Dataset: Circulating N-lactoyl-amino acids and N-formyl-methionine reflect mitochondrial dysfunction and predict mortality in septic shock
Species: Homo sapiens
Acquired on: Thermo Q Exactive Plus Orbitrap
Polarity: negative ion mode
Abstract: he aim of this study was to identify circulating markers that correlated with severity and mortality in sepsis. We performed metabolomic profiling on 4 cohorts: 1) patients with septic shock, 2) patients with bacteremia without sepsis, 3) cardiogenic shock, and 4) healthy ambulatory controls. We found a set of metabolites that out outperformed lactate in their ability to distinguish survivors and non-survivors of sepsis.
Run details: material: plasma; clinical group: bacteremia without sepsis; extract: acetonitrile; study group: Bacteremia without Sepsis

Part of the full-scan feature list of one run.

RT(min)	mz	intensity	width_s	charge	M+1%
3.72	126.031	2.2e5	14	-	-
3.72	166.018	1.8e5	7	-	-
3.72	139.017	1.8e5	4	-	-
3.72	112.015	1.8e5	12	-	-
3.72	147.066	1.5e5	6	-	-
3.72	240.984	1.3e5	5	-	-
3.72	180.012	1.2e5	4	-	-
3.72	222.077	1.1e5	4	-	-
3.72	157.062	1.0e5	12	-	-
3.72	347.047	9.7e4	6	-	-
3.72	114.056	9.7e4	14	-	-
3.72	257.176	9.6e4	6	-	-
3.72	196.028	9.2e4	6	-	-
3.72	88.041	9.2e4	22	-	-
3.72	99.045	8.9e4	7	-	-
3.72	121.033	8.5e4	10	-	-
3.72	157.051	8.4e4	14	-	-
3.72	120.049	7.5e4	11	-	-
3.72	90.011	7.2e4	10	-	-
3.72	143.035	7.2e4	10	-	-
3.72	319.059	6.9e4	7	-	-
3.72	694.666	6.9e4	11	-	-
3.72	309.055	6.7e4	6	-	-
3.72	130.023	6.3e4	5	-	-
3.72	133.061	6.0e4	11	-	-
3.72	121.044	6.0e4	10	-	-
3.72	103.035	5.8e4	6	-	-
3.72	138.020	5.7e4	15	-	-
3.72	201.035	5.6e4	12	-	-
3.72	127.040	4.9e4	6	-	-
3.72	192.067	4.2e4	7	-	-
3.72	138.031	4.0e4	15	-	-
3.72	303.233	3.7e4	12	-	-
3.72	143.046	3.6e4	6	-	-
3.72	94.039	2.8e4	9	-	-
3.74	129.036	5.3e5	5	-	-
3.74	74.025	4.5e5	15	-	-
3.74	207.014	4.1e5	6	-	-
3.74	300.039	3.9e5	6	-	-
3.74	283.264	3.6e5	17	1	17
3.74	103.044	3.3e5	5	-	-
3.74	137.001	3.1e5	4	-	-
3.74	144.030	3.1e5	6	-	-
3.74	213.058	2.9e5	4	-	-
3.74	251.021	2.7e5	6	-	-
3.74	103.043	2.5e5	6	-	-
3.74	132.055	2.3e5	5	-	-
3.74	281.249	2.2e5	15	1	14
3.74	249.061	2.0e5	7	-	-
3.74	79.957	1.8e5	6	-	-
3.74	210.033	1.8e5	5	-	-
3.74	85.030	1.8e5	9	-	-
3.74	279.233	1.7e5	15	1	18
3.74	186.114	1.7e5	5	-	-
3.74	127.015	1.6e5	19	-	-
3.74	84.009	1.6e5	6	-	-
3.74	284.991	1.5e5	9	-	-
3.74	112.040	1.3e5	17	-	-
3.74	128.040	1.2e5	5	-	-
3.74	250.024	1.2e5	7	-	-
3.74	189.004	1.2e5	5	-	-
3.74	254.040	1.1e5	6	-	-
3.74	269.212	1.0e5	19	-	-
3.74	157.087	1.0e5	28	-	-
3.74	145.014	1.0e5	18	-	-
3.74	252.080	9.7e4	5	-	-
3.74	167.046	9.1e4	5	-	-
3.74	195.033	9.0e4	6	-	-
3.74	91.051	8.9e4	17	-	-
3.74	171.066	7.5e4	12	-	-
3.74	288.010	7.1e4	6	-	-
3.74	253.043	6.4e4	6	-	-
3.74	145.087	6.4e4	9	-	-
3.74	253.217	6.2e4	25	-	-
3.74	123.020	5.6e4	20	-	-
3.74	159.030	5.3e4	17	-	-
3.74	139.051	4.8e4	7	-	-
3.74	838.670	4.6e4	12	-	-
3.74	116.072	4.5e4	24	-	-
3.74	120.038	4.3e4	28	-	-
3.74	100.041	4.2e4	9	-	-
3.74	170.046	3.8e4	9	-	-
3.74	837.340	3.7e4	23	-	-
3.74	169.087	3.5e4	16	-	-
3.74	130.087	3.3e4	26	-	-
3.74	185.118	3.2e4	7	-	-
3.74	241.965	3.1e4	19	-	-
3.74	271.228	3.0e4	14	-	-
3.74	127.076	2.8e4	21	-	-
3.76	115.040	5.3e5	11	1	5
3.76	180.034	1.6e5	4	-	-
3.76	328.998	1.5e5	10	-	-
3.76	287.123	1.4e5	6	-	-
3.76	132.868	1.3e5	46	-	-
3.76	108.046	1.3e5	5	-	-
3.76	143.071	1.1e5	26	-	-
3.76	328.002	7.5e4	10	-	-
3.76	332.017	6.1e4	7	-	-
3.76	297.027	6.0e4	6	-	-
3.76	185.082	5.9e4	17	-	-
3.76	356.915	5.7e4	39	-	-
3.76	253.083	5.3e4	5	-	-
3.76	159.103	4.2e4	21	-	-
3.76	158.046	4.1e4	15	-	-
3.76	111.009	3.7e4	28	-	-
3.76	241.217	3.3e4	33	-	-
3.76	102.056	3.3e4	29	-	-
3.76	94.030	2.4e4	25	-	-
3.78	100.004	1.4e5	20	-	-
3.78	278.938	1.1e5	10	-	-
3.78	406.975	1.0e5	5	-	-
3.78	243.160	9.4e4	7	-	-
3.78	110.025	8.5e4	31	-	-
3.78	128.047	6.9e4	6	-	-
3.78	305.055	6.1e4	7	-	-
3.78	276.018	6.0e4	9	-	-
3.78	300.968	5.4e4	10	-	-
3.78	380.905	5.1e4	9	-	-
3.78	220.887	4.8e4	38	-	-
3.78	124.040	4.8e4	25	-	-
3.78	502.275	4.4e4	6	-	-
3.78	297.243	3.8e4	16	-	-
3.78	123.056	3.1e4	21	-	-
3.80	312.908	2.4e5	9	-	-
3.80	253.145	1.5e5	11	-	-
3.80	325.165	1.4e5	7	-	-
3.80	233.084	1.3e5	7	-	-
3.80	345.155	1.1e5	9	-	-
3.80	289.189	9.7e4	6	-	-
3.80	327.162	9.4e4	6	-	-
3.80	122.025	7.9e4	34	-	-
3.80	118.041	7.9e4	26	-	-
3.80	187.121	7.7e4	5	-	-
3.80	136.052	4.3e4	24	-	-
3.82	208.935	5.8e5	10	-	-
3.82	210.932	2.5e5	15	-	-
3.82	267.045	1.9e5	10	-	-
3.82	137.024	1.2e5	19	-	-
3.82	197.045	1.1e5	9	-	-
3.82	143.131	8.3e4	6	-	-
3.82	303.002	8.1e4	12	-	-
3.82	94.922	5.2e4	10	-	-
3.82	141.031	5.2e4	34	-	-
3.82	209.934	5.0e4	16	-	-
3.82	236.103	4.8e4	5	-	-
3.82	105.038	3.9e4	29	-	-
3.84	160.935	6.2e5	5	-	-
3.84	144.012	3.6e5	6	-	-
3.84	597.365	2.7e5	6	-	-
3.84	238.913	2.3e5	6	-	-
3.84	242.044	1.9e5	6	-	-
3.84	159.939	1.7e5	4	-	-
3.84	222.968	1.3e5	11	-	-
3.84	500.279	1.1e5	9	-	-
3.84	181.072	9.4e4	7	-	-
3.84	291.083	8.1e4	6	-	-
3.84	248.064	7.8e4	19	-	-
3.84	244.041	7.2e4	5	-	-
3.84	95.953	6.5e4	13	-	-
3.84	246.992	6.2e4	5	-	-
3.84	139.038	5.5e4	10	-	-
3.84	121.051	5.3e4	6	-	-
3.84	132.946	5.1e4	13	-	-
3.84	221.970	4.4e4	6	-	-
3.84	233.935	4.0e4	7	-	-
3.84	214.997	3.9e4	14	-	-
3.84	137.987	3.9e4	11	-	-
3.84	177.041	3.3e4	10	-	-
3.84	118.005	2.4e4	15	-	-
3.86	252.942	6.5e5	11	-	-
3.86	166.835	4.7e5	9	-	-
3.86	336.073	4.5e5	5	-	-
3.86	343.995	3.7e5	8	1	11
3.86	220.971	3.4e5	11	-	-
3.86	132.900	3.1e5	8	-	-
3.86	197.808	3.1e5	15	-	-
3.86	195.811	2.6e5	15	-	-
3.86	254.939	2.3e5	11	-	-
3.86	137.892	2.2e5	8	-	-
3.86	224.028	2.2e5	9	-	-
3.86	168.832	2.0e5	9	-	-
3.86	334.660	1.8e5	5	-	-
3.86	195.906	1.8e5	10	-	-
3.86	251.945	1.5e5	11	-	-
3.86	159.845	1.4e5	11	-	-
3.86	371.105	1.4e5	10	-	-
3.86	169.834	1.3e5	16	-	-
3.86	509.275	1.3e5	5	-	-
3.86	253.942	1.2e5	12	-	-
3.86	167.837	1.2e5	15	-	-
3.86	161.842	1.1e5	13	-	-
3.86	117.929	1.0e5	15	-	-
3.86	267.073	9.5e4	6	-	-
3.86	479.229	7.5e4	5	-	-
3.86	442.142	7.1e4	9	-	-
3.86	303.050	6.8e4	5	-	-
3.86	156.043	6.8e4	10	-	-
3.86	171.832	6.7e4	15	-	-
3.86	482.230	5.9e4	5	-	-
3.86	303.135	5.8e4	6	-	-
